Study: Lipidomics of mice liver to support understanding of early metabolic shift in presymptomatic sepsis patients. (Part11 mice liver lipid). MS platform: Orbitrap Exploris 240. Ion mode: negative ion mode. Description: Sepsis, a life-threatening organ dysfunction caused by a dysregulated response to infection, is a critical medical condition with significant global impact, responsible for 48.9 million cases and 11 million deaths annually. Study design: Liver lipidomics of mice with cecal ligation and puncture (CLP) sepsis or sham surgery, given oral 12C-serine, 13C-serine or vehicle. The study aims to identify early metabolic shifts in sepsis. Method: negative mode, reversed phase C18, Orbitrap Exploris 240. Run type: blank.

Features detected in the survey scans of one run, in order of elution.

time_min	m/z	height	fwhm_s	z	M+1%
2.48	205.988	2.6e4	9	-	-
2.48	571.852	2.5e4	19	-	-
2.49	294.954	3.2e4	17	-	-
2.49	260.983	3.1e4	15	-	-
2.49	774.808	2.8e4	96	-	-
2.50	227.494	2.4e4	80	-	-
2.55	544.839	2.7e4	21	-	-
2.56	660.764	2.5e4	11	-	-
2.60	687.773	2.7e4	11	-	-
2.62	322.846	3.0e4	38	-	-
2.62	222.899	2.5e4	40	-	-
2.64	307.936	5.7e4	3	-	-
2.64	205.988	5.5e4	5	-	-
2.64	274.960	5.3e4	8	-	-
2.64	239.903	5.1e4	27	-	-
2.64	273.827	4.6e4	5	-	-
2.64	246.965	4.5e4	5	-	-
2.64	227.894	4.1e4	6	-	-
2.64	220.845	3.8e4	44	-	-
2.64	367.907	3.7e4	7	-	-
2.64	421.841	3.7e4	22	-	-
2.64	359.973	3.1e4	7	-	-
2.64	433.871	3.0e4	16	-	-
2.64	275.824	2.8e4	12	-	-
2.64	219.862	2.7e4	24	-	-
2.65	203.978	4.8e4	115	-	-
2.65	656.807	3.0e4	11	-	-
2.65	227.796	2.7e4	4	-	-
2.66	592.776	3.0e4	17	-	-
2.67	201.822	2.8e4	7	-	-
2.69	544.839	3.0e4	9	-	-
2.71	784.765	3.1e4	11	-	-
2.72	519.850	3.0e4	30	-	-
2.73	244.849	2.8e4	22	-	-
2.73	830.760	2.5e4	8	-	-
2.73	218.778	2.5e4	24	-	-
2.76	236.759	2.7e4	36	-	-
2.77	255.770	5.5e4	21	-	-
2.77	646.779	2.9e4	7	-	-
2.77	256.964	2.5e4	6	-	-
2.78	217.850	3.1e4	21	-	-
2.82	201.802	3.0e4	16	-	-
2.85	450.845	3.7e4	83	-	-
2.86	587.837	2.5e4	9	-	-
2.90	333.895	2.8e4	9	-	-
2.91	436.877	2.4e4	3	-	-
2.92	339.916	3.5e4	24	-	-
2.92	836.778	3.2e4	19	-	-
2.92	780.759	3.1e4	23	-	-
2.92	462.818	2.9e4	6	-	-
2.94	310.858	5.3e4	48	-	-
2.95	433.871	2.5e4	9	-	-
2.96	342.887	2.8e4	14	-	-
2.96	436.816	2.8e4	18	-	-
2.97	544.839	2.9e4	78	-	-
2.97	392.870	2.6e4	30	-	-
3.00	424.843	2.7e4	10	-	-
3.01	384.161	4.2e4	7	-	-
3.02	355.158	2.8e4	3	-	-
3.02	420.069	2.6e4	7	-	-
3.03	467.190	4.8e4	5	-	-
3.04	312.857	3.6e4	32	-	-
3.04	318.023	2.4e4	7	-	-
3.06	650.794	3.1e4	11	-	-
3.06	212.954	2.8e4	17	-	-
3.08	690.778	3.0e4	32	-	-
3.08	260.983	3.0e4	19	-	-
3.12	388.874	4.4e4	21	-	-
3.12	250.980	2.8e4	39	-	-
3.12	210.884	2.8e4	31	-	-
3.12	758.764	2.7e4	8	-	-
3.12	557.816	2.6e4	13	-	-
3.13	484.163	4.0e4	4	-	-
3.13	495.108	2.5e4	31	-	-
3.14	473.270	2.9e4	3	-	-
3.14	774.746	2.8e4	27	-	-
3.15	587.836	2.9e4	17	-	-
3.16	495.244	3.6e4	26	-	-
3.16	401.882	2.6e4	3	-	-
3.18	340.203	3.2e4	38	-	-
3.18	504.863	2.6e4	14	-	-
3.21	265.148	4.3e4	5	-	-
3.22	784.764	2.5e4	7	-	-
3.23	465.247	5.1e4	37	-	-
3.25	312.172	4.1e4	28	-	-
3.25	503.140	3.4e4	21	-	-
3.25	227.796	2.9e4	7	-	-
3.25	421.841	2.7e4	9	-	-
3.25	367.906	2.5e4	13	-	-
3.27	300.003	2.7e4	68	-	-
3.27	347.020	2.7e4	61	-	-
3.27	630.805	2.6e4	12	-	-
3.28	299.919	3.1e4	5	-	-
3.28	302.899	2.8e4	43	-	-
3.28	507.294	2.7e4	42	-	-
3.28	258.959	2.7e4	17	-	-
3.30	424.843	3.4e4	15	-	-
3.32	836.779	2.8e4	33	-	-
3.32	590.835	2.7e4	11	-	-
3.33	393.171	2.5e4	20	-	-
